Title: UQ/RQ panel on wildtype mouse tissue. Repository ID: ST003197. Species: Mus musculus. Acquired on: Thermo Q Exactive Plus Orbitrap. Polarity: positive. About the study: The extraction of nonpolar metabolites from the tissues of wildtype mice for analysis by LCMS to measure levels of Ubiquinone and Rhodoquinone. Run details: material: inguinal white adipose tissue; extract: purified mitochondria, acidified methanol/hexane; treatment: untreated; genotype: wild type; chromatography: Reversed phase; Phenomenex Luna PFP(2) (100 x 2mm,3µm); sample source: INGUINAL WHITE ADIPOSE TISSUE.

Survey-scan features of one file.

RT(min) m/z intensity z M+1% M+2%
1.10 746.569 2.4e4 - - -
1.11 900.744 1.6e4 - - -
1.13 702.536 4.6e4 1 42 -
1.18 759.223 2.4e4 - - -
1.18 612.227 1.5e4 - - -
1.19 929.778 1.7e4 - - -
1.20 601.519 1.4e4 - - -
1.22 616.485 1.7e4 - - -
1.25 810.593 1.4e4 - - -
1.28 804.606 1.6e4 1 50 -
1.33 762.601 1.4e4 - - -
1.34 616.173 1.7e4 1 38 68
1.36 716.553 3.9e4 - - -
1.37 685.204 2.4e4 - - -
1.38 717.557 1.6e4 - - -
1.40 628.500 7.1e4 - - -
1.41 629.501 2.5e4 - - -
1.42 672.527 5.0e4 - - -
1.43 673.530 2.2e4 - - -
1.47 787.600 1.7e4 - - -
1.49 792.558 3.1e4 - - -
1.49 818.608 1.8e4 - - -
1.50 900.745 1.6e4 - - -
1.50 929.775 1.5e4 - - -
1.54 793.562 1.6e4 - - -
1.55 929.778 1.5e4 - - -
1.56 774.596 2.1e4 1 45 -
1.57 810.593 1.4e4 - - -
1.61 730.568 2.8e4 1 45 -
1.63 812.509 1.7e4 - - -
1.68 686.542 3.5e4 - - -
1.71 872.722 2.1e4 - - -
1.74 642.516 4.1e4 - - -
1.75 787.598 1.4e4 - - -
1.75 643.520 1.6e4 - - -
1.76 636.331 1.8e4 1 42 -
1.77 766.546 1.8e4 - - -
1.82 722.504 1.5e4 - - -
1.89 812.512 1.6e4 - - -
2.02 791.562 1.5e4 - - -
2.03 769.559 3.1e4 - - -
2.04 812.510 1.5e4 - - -
2.07 768.555 5.8e4 - - -
2.12 812.508 1.5e4 - - -
2.17 812.513 1.5e4 - - -
2.18 634.455 1.9e4 - - -
2.21 836.539 2.2e4 - - -
2.24 758.572 1.6e4 - - -
2.25 812.519 1.4e4 - - -
2.31 872.729 1.7e4 - - -
2.42 684.203 3.7e4 - - -
2.47 722.504 1.4e4 - - -
2.61 902.758 1.6e4 1 53 -
2.61 788.623 3.0e4 - - -
2.61 813.520 1.5e4 1 46 -
2.61 810.595 2.0e4 - - -
2.61 954.789 1.7e4 - - -
2.62 812.508 2.8e4 - - -
2.62 758.571 1.9e4 - - -
2.62 619.501 7.4e4 1 27 -
2.63 873.722 1.5e4 - - -
2.63 762.600 1.6e4 1 39 -
2.63 620.505 1.8e4 - - -
2.66 620.425 1.6e4 - - -
2.69 833.243 1.9e4 - - -
2.88 812.510 1.7e4 - - -
2.92 634.448 1.5e4 - - -
2.94 744.559 1.6e4 1 38 -
2.98 812.515 1.4e4 - - -
3.71 834.241 1.7e4 - - -
3.85 792.566 1.6e4 - - -
3.90 780.556 1.9e4 - - -
3.90 894.698 1.8e4 1 62 -
3.91 782.570 6.7e4 1 56 -
3.91 808.586 6.3e4 - - -
3.91 900.746 5.9e4 1 61 -
3.91 758.573 5.8e4 1 47 -
3.91 954.792 5.4e4 1 60 25
3.91 675.568 5.3e4 - - -
3.91 810.596 5.1e4 1 46 -
3.91 734.573 5.0e4 - - -
3.91 762.606 3.6e4 - - -
3.91 784.587 3.4e4 1 39 -
3.91 886.765 3.1e4 1 50 -
3.91 834.606 2.8e4 - - -
3.91 815.704 2.4e4 - - -
3.91 926.765 2.2e4 1 66 -
3.91 950.757 2.2e4 1 63 -
3.91 914.761 2.0e4 1 44 -
3.91 898.741 1.6e4 - - -
3.91 756.557 1.5e4 1 49 -
3.91 870.701 1.5e4 - - -
3.91 922.728 1.5e4 - - -
3.92 902.760 4.5e4 - - -
3.92 806.574 2.7e4 1 59 -
3.94 746.590 1.7e4 - - -
3.94 692.521 1.6e4 - - -
3.95 813.681 1.6e4 - - -
3.96 836.538 3.0e4 - - -
3.96 793.572 1.5e4 - - -
3.98 624.353 4.3e4 - - -
3.98 769.561 2.1e4 - - -
3.98 660.498 1.9e4 - - -
3.99 790.555 3.5e4 - - -
3.99 605.550 2.9e4 - - -
3.99 751.554 2.2e4 - - -
3.99 796.535 2.1e4 - - -
3.99 837.546 1.8e4 - - -
3.99 701.560 1.8e4 - - -
3.99 625.370 1.6e4 - - -
4.00 753.564 6.0e4 - - -
4.01 768.555 4.6e4 - - -
4.01 792.569 3.0e4 - - -
4.01 735.570 2.7e4 - - -
4.01 770.570 1.7e4 - - -
4.01 718.543 1.7e4 - - -
4.02 762.597 2.2e4 - - -
4.02 791.563 1.8e4 - - -
4.02 694.019 1.7e4 - - -
4.03 744.565 3.8e4 - - -
4.03 754.568 2.5e4 - - -
4.03 692.529 1.9e4 - - -
4.03 749.539 1.6e4 - - -
4.04 776.574 3.5e4 1 56 -
4.04 746.576 3.3e4 - - -
4.04 675.508 1.6e4 - - -
4.04 694.533 1.6e4 - - -
4.05 841.543 3.6e4 - - -
4.05 750.537 2.5e4 - - -
4.06 810.580 4.5e4 - - -
4.06 767.541 3.2e4 - - -
4.06 903.766 2.6e4 - - -
4.06 834.600 2.0e4 - - -
4.06 748.544 1.9e4 - - -
4.06 731.578 1.9e4 - - -
4.06 867.666 1.6e4 - - -
4.06 874.761 1.4e4 - - -
4.07 611.279 2.5e4 1 36 27
4.07 938.451 2.0e4 1 43 -
4.07 854.582 1.7e4 - - -
4.07 725.520 1.6e4 - - -
4.07 682.481 1.6e4 - - -
4.07 852.423 1.4e4 - - -
4.08 952.583 1.6e4 1 62 -
4.09 840.536 7.7e4 1 63 -
4.09 660.493 3.7e4 - - -
4.09 603.446 3.0e4 - - -
4.09 864.512 2.0e4 - - -
4.09 724.523 1.9e4 - - -
4.09 686.403 1.9e4 - - -
4.09 819.455 1.8e4 - - -
4.09 820.479 1.8e4 1 50 -
4.09 611.184 1.7e4 - - -
4.10 603.530 3.6e4 - - -
4.10 833.439 3.6e4 1 51 -
4.11 879.276 5.9e4 - - -
4.11 601.468 2.9e4 - - -
4.11 604.397 2.5e4 - - -
4.12 906.558 6.4e4 1 57 -
4.12 658.512 6.3e4 - - -
4.12 881.284 5.5e4 1 41 -
4.12 795.441 2.0e4 - - -
4.12 734.564 2.0e4 - - -
4.12 646.474 1.7e4 - - -
4.12 643.374 1.6e4 - - -
4.12 699.408 1.6e4 - - -
4.12 653.344 1.5e4 - - -
4.13 610.624 7.3e4 1 45 -
4.13 665.464 7.2e4 - - -
4.13 686.547 7.0e4 1 52 -
4.13 600.472 6.4e4 - - -
4.13 878.502 4.7e4 - - -
4.13 674.498 3.1e4 1 68 -
4.13 740.551 2.5e4 - - -
4.13 682.496 2.5e4 - - -
4.13 638.658 2.2e4 1 46 -
4.13 733.571 2.2e4 - - -
4.13 605.474 1.5e4 - - -
4.13 651.408 1.4e4 - - -
4.14 714.541 3.2e4 - - -
4.14 804.617 2.1e4 - - -
4.14 754.536 2.0e4 - - -
4.14 650.493 1.7e4 - - -
4.15 766.520 5.1e4 1 48 -
4.15 629.516 4.5e4 - - -
4.15 876.664 3.3e4 - - -
4.15 703.543 2.6e4 - - -
4.15 607.478 2.2e4 - - -
4.15 749.551 2.0e4 - - -
4.15 783.571 1.5e4 - - -
4.15 757.577 1.5e4 - - -
4.16 700.554 7.6e4 - - -
4.16 730.573 6.6e4 - - -
4.16 744.583 6.0e4 - - -
4.16 665.009 5.2e4 - - -
4.16 832.640 4.8e4 - - -
4.16 774.600 4.4e4 - - -
4.16 670.515 3.8e4 - - -
4.16 686.397 3.4e4 - - -
4.16 608.477 3.4e4 - - -
4.16 698.539 3.3e4 - - -
4.16 701.534 3.2e4 - - -
4.16 810.102 3.2e4 - - -
4.16 702.398 3.1e4 - - -
4.16 867.666 3.0e4 - - -
4.16 654.533 3.0e4 - - -
4.16 909.708 2.6e4 - - -
4.16 605.403 2.6e4 - - -
4.16 773.581 2.4e4 - - -
4.16 655.380 2.4e4 - - -
4.16 737.049 2.2e4 2 100 -
4.16 774.451 2.1e4 - - -
4.16 790.595 2.1e4 - - -
4.16 868.137 2.0e4 - - -
4.16 862.636 2.0e4 - - -
4.16 731.423 1.7e4 - - -
4.16 892.684 1.7e4 - - -
4.16 819.622 1.7e4 - - -
4.16 848.622 1.6e4 - - -
4.16 853.600 1.6e4 - - -
4.16 815.613 1.6e4 - - -
4.16 709.023 1.4e4 - - -
4.16 861.635 1.4e4 - - -
4.17 780.582 6.7e4 2 59 -
4.17 751.569 5.8e4 2 80 -
4.17 694.027 5.1e4 - - -
4.17 626.492 4.4e4 - - -
4.17 635.990 4.0e4 - - -
4.17 684.553 3.4e4 - - -
4.17 682.481 2.6e4 - - -
4.17 879.508 1.9e4 - - -
4.17 641.548 1.5e4 - - -
4.18 619.962 4.9e4 - - -
4.18 723.046 4.6e4 - - -
4.18 606.973 3.5e4 - - -
4.18 789.623 2.7e4 - - -
4.18 833.629 1.9e4 - - -
4.18 779.600 1.7e4 - - -
4.18 826.615 1.7e4 - - -
4.19 839.121 2.7e4 - - -
4.19 697.518 2.5e4 - - -
4.19 664.002 1.6e4 - - -
4.19 634.981 1.4e4 - - -
4.20 648.983 6.8e4 1 20 -
4.20 653.342 3.4e4 - - -
4.20 925.668 2.5e4 - - -
4.20 785.578 2.0e4 - - -
4.21 656.536 6.3e4 - - -
4.21 606.473 5.4e4 - - -
4.21 601.478 4.0e4 - - -
4.21 626.501 3.6e4 - - -
4.21 631.470 3.0e4 - - -
4.21 956.737 2.9e4 - - -
4.21 730.428 2.5e4 - - -
4.21 790.605 2.4e4 - - -
4.21 671.504 2.3e4 - - -
4.21 812.512 2.2e4 - - -
4.21 834.616 2.1e4 - - -
4.21 812.646 2.1e4 - - -
4.21 611.512 1.8e4 - - -
4.21 975.670 1.6e4 - - -
4.22 794.086 6.5e4 2 88 -
4.22 693.543 6.2e4 - - -
4.22 640.550 4.6e4 - - -
4.22 852.631 4.2e4 - - -
4.22 649.500 3.6e4 - - -
4.22 718.563 2.6e4 - - -
4.22 868.145 2.3e4 - - -
4.22 762.574 2.3e4 - - -
4.22 693.022 2.2e4 - - -
4.22 647.461 2.0e4 - - -
4.22 854.590 1.8e4 - - -
4.22 863.630 1.8e4 - - -
4.22 897.165 1.7e4 - - -
4.22 641.478 1.6e4 - - -
4.22 620.963 1.4e4 - - -
4.23 616.466 5.2e4 - - -
4.23 684.568 4.4e4 - - -
4.23 602.443 3.2e4 - - -
4.23 743.555 3.1e4 - - -
4.23 800.586 3.0e4 - - -
4.23 784.585 3.0e4 - - -
4.23 839.643 3.0e4 - - -
4.23 682.575 2.3e4 - - -
4.23 968.681 2.2e4 1 77 -
4.23 804.611 2.2e4 - - -
4.23 683.518 2.0e4 - - -
4.23 679.006 2.0e4 - - -
4.23 945.689 1.7e4 - - -
4.23 916.656 1.7e4 - - -
4.23 983.748 1.6e4 - - -
4.23 858.659 1.6e4 - - -
4.23 631.194 1.5e4 - - -
4.24 822.606 6.8e4 2 76 -
4.24 673.536 5.1e4 - - -
4.24 742.571 4.2e4 - - -
4.24 816.645 3.9e4 - - -
4.24 698.534 3.8e4 - - -
4.24 654.562 3.1e4 - - -
4.24 829.609 2.7e4 - - -
4.24 841.656 2.6e4 - - -
4.24 904.695 2.5e4 - - -
4.24 815.639 2.4e4 - - -
4.24 952.712 2.2e4 - - -
4.24 988.687 2.2e4 1 80 -
4.24 932.691 1.8e4 - - -
4.25 851.623 5.3e4 - - -
4.25 809.617 4.9e4 - - -
4.25 910.709 3.6e4 - - -
4.25 776.589 3.5e4 - - -
4.25 655.378 3.3e4 - - -
4.25 633.992 3.1e4 - - -
4.25 879.287 3.0e4 1 46 -
4.25 669.424 2.8e4 - - -
4.25 779.587 2.6e4 - - -
4.25 775.597 2.6e4 - - -
4.25 820.622 2.4e4 - - -
4.25 881.134 2.4e4 - - -
4.25 923.740 1.9e4 - - -
4.25 899.647 1.7e4 - - -
4.25 700.423 1.6e4 - - -
4.25 901.647 1.6e4 - - -
4.26 665.454 7.2e4 - - -
4.26 600.471 5.9e4 - - -
4.26 617.476 4.8e4 - - -
4.26 621.439 4.6e4 - - -
4.26 728.580 4.6e4 - - -
4.26 846.635 3.4e4 - - -
4.26 881.299 2.7e4 3 125 -
4.26 643.359 2.0e4 - - -
4.26 868.154 1.7e4 - - -
4.26 948.722 1.6e4 - - -
4.27 773.433 5.4e4 - - -
4.27 880.631 5.2e4 1 65 -
4.27 802.596 4.0e4 - - -
4.27 744.447 3.8e4 - - -
4.27 746.575 2.9e4 - - -
4.27 865.661 2.6e4 - - -
4.27 800.603 2.6e4 - - -
4.27 926.694 2.4e4 - - -
4.27 734.593 1.9e4 - - -
4.28 867.682 4.1e4 - - -
4.28 779.602 2.4e4 - - -
4.28 627.497 2.3e4 - - -
4.28 713.443 1.9e4 - - -
4.28 655.568 1.7e4 - - -
4.29 693.460 4.7e4 - - -
4.29 852.126 3.0e4 - - -
4.29 721.568 2.5e4 - - -
4.29 639.567 2.4e4 - - -
4.29 620.523 2.3e4 - - -
4.29 889.664 2.2e4 - - -
4.29 837.603 2.2e4 - - -
4.29 604.970 2.0e4 - - -
4.29 646.515 2.0e4 - - -
4.30 702.536 7.1e4 - - -
4.30 934.612 6.2e4 1 59 -
4.30 652.556 6.2e4 - - -
4.30 689.525 5.9e4 - - -
4.30 701.546 5.7e4 - - -
4.30 687.397 5.3e4 - - -
4.30 780.623 4.9e4 - - -
4.30 757.593 4.7e4 - - -
4.30 717.561 4.7e4 - - -
4.30 680.584 4.6e4 - - -
4.30 650.552 4.4e4 1 52 -
4.30 787.605 4.4e4 - - -
4.30 746.561 4.3e4 - - -
4.30 772.621 4.2e4 - - -
4.30 630.498 4.0e4 - - -
4.30 814.637 3.9e4 - - -
4.30 786.608 3.9e4 - - -
4.30 830.629 3.9e4 - - -
4.30 747.547 3.8e4 - - -
4.30 844.625 3.2e4 1 84 75
4.30 866.686 3.2e4 - - -
4.30 826.679 3.0e4 - - -
4.30 820.606 3.0e4 - - -
4.30 812.651 2.9e4 - - -
4.30 750.606 2.8e4 - - -
4.30 972.731 2.8e4 - - -
4.30 913.731 2.8e4 - - -
4.30 890.649 2.8e4 - - -
4.30 839.665 2.7e4 - - -
4.30 817.603 2.7e4 - - -
4.30 954.716 2.6e4 - - -
4.30 898.757 2.6e4 - - -
4.30 929.688 2.4e4 - - -
4.30 669.528 2.3e4 - - -
4.30 873.629 2.3e4 - - -
4.30 605.523 2.1e4 - - -
4.30 862.618 2.0e4 - - -
4.30 974.727 2.0e4 - - -
4.30 859.639 2.0e4 - - -
4.30 910.170 1.9e4 - - -
4.30 616.586 1.6e4 - - -
4.31 638.573 7.1e4 - - -
4.31 678.471 6.9e4 - - -
4.31 738.504 6.6e4 - - -
4.31 730.558 6.6e4 - - -
